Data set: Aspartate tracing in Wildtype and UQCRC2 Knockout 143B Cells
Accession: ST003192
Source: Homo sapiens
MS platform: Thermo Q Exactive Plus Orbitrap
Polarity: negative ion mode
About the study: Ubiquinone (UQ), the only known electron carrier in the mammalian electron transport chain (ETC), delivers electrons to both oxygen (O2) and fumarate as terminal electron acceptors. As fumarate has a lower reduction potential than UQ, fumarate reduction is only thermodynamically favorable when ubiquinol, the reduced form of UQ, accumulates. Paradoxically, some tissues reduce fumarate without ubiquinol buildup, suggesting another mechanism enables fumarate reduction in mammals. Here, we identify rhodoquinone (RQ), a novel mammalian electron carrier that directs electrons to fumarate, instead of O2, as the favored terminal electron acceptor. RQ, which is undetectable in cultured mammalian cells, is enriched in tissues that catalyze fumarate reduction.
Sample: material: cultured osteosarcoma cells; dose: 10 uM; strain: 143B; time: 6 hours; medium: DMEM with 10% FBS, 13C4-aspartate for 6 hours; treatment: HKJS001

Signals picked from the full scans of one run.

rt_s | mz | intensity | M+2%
612 | 178.883 | 6.9e5 | -
612 | 143.070 | 3.0e5 | -
612 | 91.021 | 2.5e5 | -
613 | 123.901 | 3.3e5 | -
614 | 143.106 | 1.2e6 | -
614 | 121.028 | 9.1e5 | -
616 | 189.051 | 3.7e5 | -
620 | 78.958 | 2.7e6 | -
622 | 143.106 | 1.1e6 | -
622 | 123.044 | 8.7e5 | -
622 | 184.985 | 2.4e5 | -
623 | 106.040 | 8.3e5 | -
623 | 121.039 | 3.0e5 | -
623 | 107.035 | 3.0e5 | -
625 | 94.979 | 1.0e6 | -
625 | 130.086 | 5.5e5 | -
625 | 259.022 | 5.0e5 | 3
626 | 303.083 | 1.7e6 | 2
628 | 285.072 | 1.1e6 | 2
628 | 132.029 | 3.8e5 | -
628 | 175.035 | 2.9e5 | -
629 | 94.979 | 1.0e6 | -
629 | 401.060 | 3.9e5 | -
630 | 116.927 | 6.2e5 | -
630 | 128.034 | 5.4e5 | -
630 | 275.088 | 4.5e5 | -
633 | 241.011 | 2.8e5 | -
635 | 78.958 | 1.8e6 | -
636 | 143.106 | 1.3e6 | -
641 | 166.053 | 5.8e5 | -
641 | 89.023 | 3.4e5 | -
644 | 76.969 | 3.9e5 | -
646 | 106.040 | 3.9e5 | -
646 | 121.039 | 2.8e5 | -
648 | 129.054 | 2.7e5 | -
649 | 116.927 | 9.8e5 | -
651 | 611.144 | 2.4e6 | 10
651 | 305.068 | 2.8e5 | -
653 | 667.064 | 2.4e5 | -
655 | 93.033 | 3.2e6 | -
655 | 94.979 | 1.1e6 | -
655 | 123.901 | 2.9e5 | -
655 | 96.959 | 2.8e5 | -
658 | 76.969 | 4.0e5 | -
658 | 89.023 | 3.2e5 | -
660 | 261.072 | 3.2e5 | -
663 | 76.969 | 3.9e5 | -
664 | 247.057 | 5.2e5 | -
664 | 229.046 | 3.8e5 | -
667 | 89.023 | 3.4e5 | -
668 | 93.033 | 3.1e6 | -
668 | 78.958 | 1.1e6 | -
668 | 482.961 | 7.1e5 | 5
668 | 76.969 | 4.1e5 | -
668 | 129.018 | 2.9e5 | -
670 | 91.021 | 3.0e5 | -
670 | 129.054 | 2.8e5 | -
671 | 130.086 | 6.0e5 | -
671 | 85.028 | 2.6e5 | -
673 | 123.044 | 9.6e5 | -
676 | 96.959 | 2.2e6 | -
676 | 338.988 | 1.4e6 | 3
677 | 173.008 | 9.3e5 | -
677 | 129.018 | 7.1e5 | -
677 | 130.086 | 4.6e5 | -
679 | 76.969 | 4.1e5 | -
679 | 85.028 | 3.5e5 | -
680 | 106.040 | 4.9e5 | -
681 | 191.019 | 6.1e6 | 2
681 | 93.033 | 3.2e6 | -
681 | 111.007 | 1.0e6 | 3
681 | 89.023 | 3.3e5 | -
681 | 116.070 | 2.8e5 | -
683 | 94.979 | 1.1e6 | -
683 | 195.032 | 6.5e5 | -
683 | 130.086 | 5.8e5 | -
686 | 175.024 | 2.5e5 | -
687 | 121.028 | 9.9e5 | -
687 | 123.044 | 9.5e5 | -
687 | 166.053 | 6.1e5 | -
687 | 76.969 | 4.2e5 | -
693 | 129.054 | 2.9e5 | -
695 | 106.040 | 5.7e5 | -
695 | 89.023 | 3.8e5 | -
696 | 166.053 | 6.8e5 | -
696 | 101.023 | 2.4e5 | -
698 | 129.091 | 1.7e6 | -
698 | 143.106 | 1.3e6 | -
698 | 123.044 | 1.0e6 | -
698 | 143.070 | 3.3e5 | -
699 | 141.091 | 2.4e5 | -
700 | 130.086 | 5.9e5 | -
700 | 76.969 | 4.1e5 | -
706 | 129.054 | 2.6e5 | -
708 | 117.018 | 5.8e5 | -
711 | 76.969 | 4.1e5 | -
715 | 134.893 | 6.7e5 | -
715 | 130.086 | 5.8e5 | -
715 | 117.928 | 3.6e5 | -
715 | 89.023 | 3.0e5 | -
715 | 116.070 | 2.5e5 | -
718 | 117.927 | 3.9e5 | -
722 | 76.969 | 3.7e5 | -
724 | 129.054 | 2.7e5 | -
728 | 93.033 | 3.2e6 | -
728 | 78.958 | 6.5e5 | -
730 | 106.040 | 8.6e5 | -
730 | 121.039 | 3.0e5 | -
730 | 116.070 | 3.0e5 | -
730 | 107.035 | 3.0e5 | -
737 | 76.969 | 4.2e5 | -
738 | 166.053 | 7.1e5 | -
741 | 89.023 | 2.9e5 | -
744 | 130.086 | 5.2e5 | -
744 | 145.097 | 2.4e5 | -
746 | 106.040 | 5.2e5 | -
749 | 134.893 | 6.2e5 | -
749 | 117.927 | 4.3e5 | -
749 | 240.870 | 3.5e5 | -
750 | 76.969 | 4.6e5 | -
750 | 238.869 | 2.5e5 | -
750 | 237.871 | 2.4e5 | -
753 | 117.927 | 4.5e5 | -
754 | 129.054 | 2.7e5 | -
756 | 145.097 | 4.9e5 | -
757 | 96.968 | 6.2e5 | -
760 | 94.979 | 1.2e6 | -
762 | 123.044 | 9.5e5 | -
763 | 143.106 | 1.2e6 | -
763 | 106.040 | 5.7e5 | -
763 | 130.086 | 5.4e5 | -
763 | 128.034 | 4.9e5 | -
763 | 91.021 | 2.9e5 | -
766 | 320.062 | 2.6e6 | -
766 | 302.051 | 2.2e6 | 3
766 | 240.051 | 6.2e5 | 1
766 | 89.023 | 3.3e5 | -
766 | 342.044 | 2.5e5 | -
768 | 96.968 | 6.0e5 | -
768 | 76.969 | 4.0e5 | -
768 | 419.987 | 5.5e5 | 6
770 | 121.039 | 2.9e5 | -
772 | 96.968 | 5.4e5 | -
772 | 130.086 | 5.0e5 | -
772 | 129.054 | 2.7e5 | -
781 | 123.044 | 9.7e5 | -
783 | 130.086 | 4.7e5 | -
783 | 117.927 | 4.7e5 | -
783 | 76.969 | 4.4e5 | -
785 | 93.033 | 3.2e6 | -
785 | 106.040 | 1.1e6 | -
785 | 96.968 | 5.8e5 | -
785 | 107.035 | 3.9e5 | -
785 | 109.039 | 3.1e5 | -
785 | 129.054 | 2.8e5 | -
785 | 116.070 | 2.4e5 | -
788 | 131.081 | 2.9e5 | -
789 | 76.969 | 4.4e5 | -
789 | 101.059 | 3.2e5 | -
789 | 121.039 | 3.0e5 | -
791 | 173.103 | 8.3e5 | -
791 | 96.968 | 5.3e5 | -
791 | 153.066 | 3.7e5 | -
792 | 143.106 | 1.2e6 | -
794 | 94.979 | 1.2e6 | -
798 | 117.927 | 4.9e5 | -
798 | 76.968 | 4.0e5 | -
799 | 134.893 | 6.6e5 | -
799 | 116.070 | 2.4e5 | -
801 | 96.968 | 4.8e5 | -
802 | 106.040 | 7.0e5 | -
802 | 76.969 | 4.1e5 | -
804 | 134.893 | 6.5e5 | -
807 | 123.044 | 9.8e5 | -
810 | 117.927 | 4.9e5 | -
810 | 91.021 | 3.0e5 | -
810 | 129.054 | 2.6e5 | -
811 | 96.968 | 4.4e5 | -
813 | 130.086 | 4.8e5 | -
814 | 76.969 | 3.9e5 | -
814 | 89.023 | 3.7e5 | -
814 | 129.054 | 2.8e5 | -
815 | 96.968 | 4.4e5 | -
815 | 143.070 | 3.2e5 | -
818 | 76.969 | 4.0e5 | -
820 | 130.086 | 4.4e5 | -
823 | 121.028 | 9.3e5 | -
823 | 96.968 | 4.5e5 | -
826 | 130.086 | 4.4e5 | -
827 | 78.958 | 3.9e5 | -
830 | 121.039 | 2.9e5 | -
833 | 123.044 | 9.7e5 | -
833 | 130.086 | 4.8e5 | -
833 | 76.969 | 3.5e5 | -
836 | 117.927 | 5.4e5 | -
839 | 128.034 | 3.8e5 | -
840 | 106.040 | 9.9e5 | -
840 | 117.927 | 5.1e5 | -
840 | 121.039 | 3.3e5 | -
846 | 117.927 | 4.5e5 | -
846 | 76.969 | 4.1e5 | -
846 | 89.023 | 3.1e5 | -
848 | 93.033 | 3.0e6 | -
848 | 143.106 | 1.2e6 | -
848 | 130.086 | 4.4e5 | -
848 | 129.054 | 2.7e5 | -
849 | 96.968 | 4.1e5 | -
853 | 93.033 | 3.0e6 | -
853 | 123.044 | 9.6e5 | -
853 | 76.969 | 3.9e5 | -
853 | 78.958 | 3.7e5 | -
856 | 130.086 | 3.5e5 | -
858 | 96.968 | 3.7e5 | -
859 | 106.040 | 8.3e5 | -
859 | 76.969 | 3.9e5 | -
859 | 91.021 | 2.8e5 | -
865 | 130.086 | 4.4e5 | -
865 | 128.034 | 3.8e5 | -
866 | 123.044 | 9.4e5 | -
866 | 106.040 | 6.2e5 | -
869 | 89.023 | 3.4e5 | -
871 | 121.028 | 9.2e5 | -
871 | 121.039 | 3.3e5 | -
871 | 129.054 | 3.0e5 | -
872 | 129.091 | 1.7e6 | -
874 | 106.040 | 9.7e5 | -
874 | 89.023 | 3.1e5 | -
875 | 94.979 | 1.1e6 | -
877 | 76.969 | 3.8e5 | -
880 | 117.927 | 5.9e5 | -
880 | 130.086 | 4.5e5 | -
880 | 115.039 | 2.4e5 | -
881 | 166.053 | 8.9e5 | -
883 | 106.040 | 7.4e5 | -
883 | 96.968 | 3.7e5 | -
884 | 107.035 | 4.2e5 | -
884 | 89.023 | 3.1e5 | -
884 | 132.055 | 2.5e5 | -
885 | 129.054 | 2.9e5 | -
887 | 94.992 | 2.5e5 | -
888 | 106.040 | 1.3e6 | -
890 | 128.034 | 3.9e5 | -
890 | 91.021 | 2.9e5 | -
891 | 89.023 | 3.1e5 | -
893 | 93.033 | 3.0e6 | -
893 | 123.044 | 9.9e5 | -
893 | 117.927 | 5.4e5 | -
893 | 96.968 | 3.3e5 | -
893 | 129.054 | 2.8e5 | -
894 | 134.893 | 9.5e5 | -
894 | 128.034 | 3.6e5 | -
894 | 101.023 | 2.4e5 | -
896 | 130.086 | 4.6e5 | -
897 | 117.927 | 6.2e5 | -
899 | 106.040 | 8.1e5 | -
899 | 76.969 | 3.7e5 | -
901 | 130.086 | 3.9e5 | -
901 | 128.034 | 3.4e5 | -
901 | 96.968 | 3.3e5 | -
901 | 143.070 | 3.3e5 | -
906 | 76.969 | 3.6e5 | -
906 | 91.021 | 2.8e5 | -
906 | 94.992 | 2.5e5 | -
915 | 128.034 | 3.2e5 | -
916 | 91.021 | 2.6e5 | -
918 | 117.927 | 6.0e5 | -
918 | 130.086 | 3.8e5 | -
918 | 143.070 | 3.0e5 | -
918 | 129.054 | 2.8e5 | -
923 | 106.040 | 1.0e6 | -
923 | 121.039 | 3.2e5 | -
925 | 76.969 | 3.8e5 | -
926 | 117.927 | 6.3e5 | -
928 | 93.033 | 2.9e6 | -
928 | 106.040 | 1.0e6 | -
929 | 130.086 | 4.1e5 | -
929 | 107.035 | 3.4e5 | -
929 | 76.969 | 3.4e5 | -
932 | 129.054 | 2.8e5 | -
934 | 117.927 | 6.6e5 | -
934 | 128.034 | 3.6e5 | -
934 | 94.992 | 3.1e5 | -
935 | 129.091 | 1.7e6 | -
936 | 76.969 | 3.8e5 | -
939 | 117.927 | 6.3e5 | -
942 | 76.969 | 3.8e5 | -
944 | 93.033 | 2.9e6 | -
944 | 130.086 | 4.0e5 | -
945 | 117.927 | 6.5e5 | -
945 | 129.054 | 3.0e5 | -
948 | 106.040 | 1.2e6 | -
948 | 109.039 | 3.5e5 | -
948 | 91.021 | 3.1e5 | -
950 | 123.044 | 1.0e6 | -
950 | 130.086 | 4.1e5 | -
950 | 121.039 | 3.3e5 | -
950 | 129.054 | 3.2e5 | -
950 | 94.992 | 3.1e5 | -
950 | 101.023 | 2.4e5 | -
951 | 134.893 | 1.5e6 | -
951 | 143.106 | 1.2e6 | -
951 | 94.979 | 1.1e6 | -
951 | 121.028 | 9.3e5 | -
951 | 136.890 | 4.3e5 | -
951 | 128.034 | 3.8e5 | -
957 | 123.044 | 9.5e5 | -
957 | 128.034 | 3.3e5 | -
958 | 106.040 | 1.7e6 | -
958 | 107.035 | 6.2e5 | -
958 | 89.023 | 3.1e5 | -
958 | 83.024 | 2.8e5 | -
958 | 145.051 | 2.5e5 | -
960 | 94.979 | 1.1e6 | -
960 | 76.969 | 3.6e5 | -
960 | 94.992 | 3.3e5 | -
961 | 93.033 | 2.8e6 | -
961 | 121.028 | 8.9e5 | -
961 | 91.021 | 3.1e5 | -
964 | 123.044 | 9.5e5 | -
969 | 117.927 | 7.1e5 | -
969 | 130.086 | 4.2e5 | -
969 | 128.034 | 3.5e5 | -
969 | 89.023 | 3.0e5 | -
969 | 78.958 | 2.6e5 | -
971 | 76.969 | 3.5e5 | -
973 | 89.023 | 3.1e5 | -
974 | 94.992 | 3.4e5 | -
979 | 117.927 | 6.9e5 | -
980 | 121.028 | 9.1e5 | -
980 | 76.969 | 3.8e5 | -
980 | 130.086 | 3.8e5 | -
